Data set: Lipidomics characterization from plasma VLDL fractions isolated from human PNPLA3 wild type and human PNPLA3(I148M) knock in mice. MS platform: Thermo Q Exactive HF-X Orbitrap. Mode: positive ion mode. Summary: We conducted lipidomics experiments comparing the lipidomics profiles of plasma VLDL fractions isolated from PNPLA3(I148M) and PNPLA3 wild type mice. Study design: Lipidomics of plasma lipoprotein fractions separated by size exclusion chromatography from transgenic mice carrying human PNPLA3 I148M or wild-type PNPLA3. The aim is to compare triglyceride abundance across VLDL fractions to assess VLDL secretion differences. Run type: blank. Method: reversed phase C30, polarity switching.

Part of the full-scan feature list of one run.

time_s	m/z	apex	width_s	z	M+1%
1480	1106.196	4.6e5	22	-	-
1480	271.226	3.9e5	29	-	-
1480	214.130	3.8e5	8	-	-
1480	943.977	3.8e5	12	-	-
1480	231.159	3.7e5	7	-	-
1480	339.051	3.7e5	14	-	-
1480	354.336	3.7e5	5	-	-
1480	293.270	2.9e5	10	-	-
1481	1036.079	4.8e5	32	-	-
1481	538.509	4.0e5	22	-	-
1481	463.487	3.3e5	12	-	-
1481	873.880	3.2e5	23	-	-
1481	365.155	2.6e5	9	-	-
1481	224.830	4.6e5	42	-	-
1481	814.715	4.6e5	94	-	-
1481	260.135	3.7e5	15	-	-
1481	775.694	3.7e5	17	-	-
1481	686.655	3.2e5	7	-	-
1482	1210.216	4.7e5	23	-	-
1482	834.846	2.9e5	8	-	-
1483	582.564	4.7e5	53	-	-
1483	204.117	4.3e5	8	-	-
1483	531.525	3.8e5	17	-	-
1483	455.377	3.2e5	5	-	-
1484	1140.134	4.2e5	15	-	-
1484	968.991	3.8e5	12	-	-
1484	760.221	3.4e5	18	-	-
1485	359.167	4.8e5	68	-	-
1485	927.921	4.7e5	18	-	-
1485	815.816	3.7e5	13	-	-
1485	1238.250	3.1e5	12	-	-
1486	915.946	4.3e5	27	-	-
1486	269.172	3.8e5	6	-	-
1486	309.228	3.4e5	29	-	-
1486	265.166	3.0e5	16	-	-
1486	624.611	3.0e5	6	-	-
1487	1156.155	4.7e5	37	-	-
1487	734.728	2.9e5	14	-	-
1488	1064.111	4.4e5	17	-	-
1488	510.404	4.1e5	71	-	-
1488	1049.056	4.1e5	12	-	-
1488	1181.207	3.4e5	7	-	-
1488	421.352	4.4e5	49	-	-
1488	939.954	4.1e5	9	-	-
1488	535.545	2.8e5	16	-	-
1488	203.139	2.8e5	7	-	-
1489	551.240	3.7e5	12	-	-
1489	285.167	3.6e5	12	-	-
1489	254.124	3.3e5	15	-	-
1489	269.197	2.8e5	8	-	-
1489	806.814	2.8e5	8	-	-
1489	540.447	2.6e5	10	-	-
1490	659.602	3.4e5	14	-	-
1490	686.655	2.6e5	6	-	-
1491	556.442	3.8e5	14	-	-
1492	922.952	4.6e5	75	-	-
1492	229.166	3.9e5	21	-	-
1492	510.478	3.5e5	20	-	-
1492	704.691	3.1e5	16	-	-
1493	1094.160	3.9e5	15	-	-
1493	1027.070	3.6e5	16	-	-
1493	339.051	3.6e5	16	-	-
1493	240.108	3.4e5	16	-	-
1493	969.888	2.5e5	9	-	-
1494	554.533	4.1e5	55	-	-
1494	706.697	3.8e5	23	-	-
1494	887.914	3.6e5	15	-	-
1494	751.633	3.2e5	7	-	-
1494	740.702	3.1e5	8	-	-
1494	494.477	4.5e5	23	-	-
1494	244.165	3.9e5	55	-	-
1494	255.075	3.8e5	6	-	-
1494	817.818	3.8e5	34	-	-
1494	344.176	3.6e5	15	-	-
1494	455.378	3.6e5	8	-	-
1494	634.634	3.0e5	7	-	-
1495	243.109	4.4e5	35	-	-
1495	229.199	4.1e5	93	-	-
1495	231.159	3.5e5	30	-	-
1495	328.254	3.5e5	5	-	-
1495	269.160	3.4e5	10	-	-
1495	567.492	3.3e5	10	-	-
1495	972.007	3.0e5	10	-	-
1495	323.145	3.0e5	10	-	-
1496	1008.049	4.8e5	48	-	-
1496	1079.103	4.7e5	32	-	-
1496	1005.031	4.4e5	29	-	-
1496	1086.081	3.7e5	8	-	-
1496	409.312	3.4e5	33	-	-
1496	309.228	3.0e5	10	-	-
1496	390.298	2.8e5	5	-	-
1496	714.659	2.8e5	5	-	-
1497	1168.167	3.4e5	11	-	-
1497	1051.136	3.4e5	24	-	-
1497	1015.996	3.2e5	12	-	-
1497	237.133	3.0e5	9	-	-
1497	658.511	3.0e5	16	-	-
1498	269.172	3.1e5	10	-	-
1498	531.525	3.1e5	9	-	-
1498	645.631	2.9e5	10	-	-
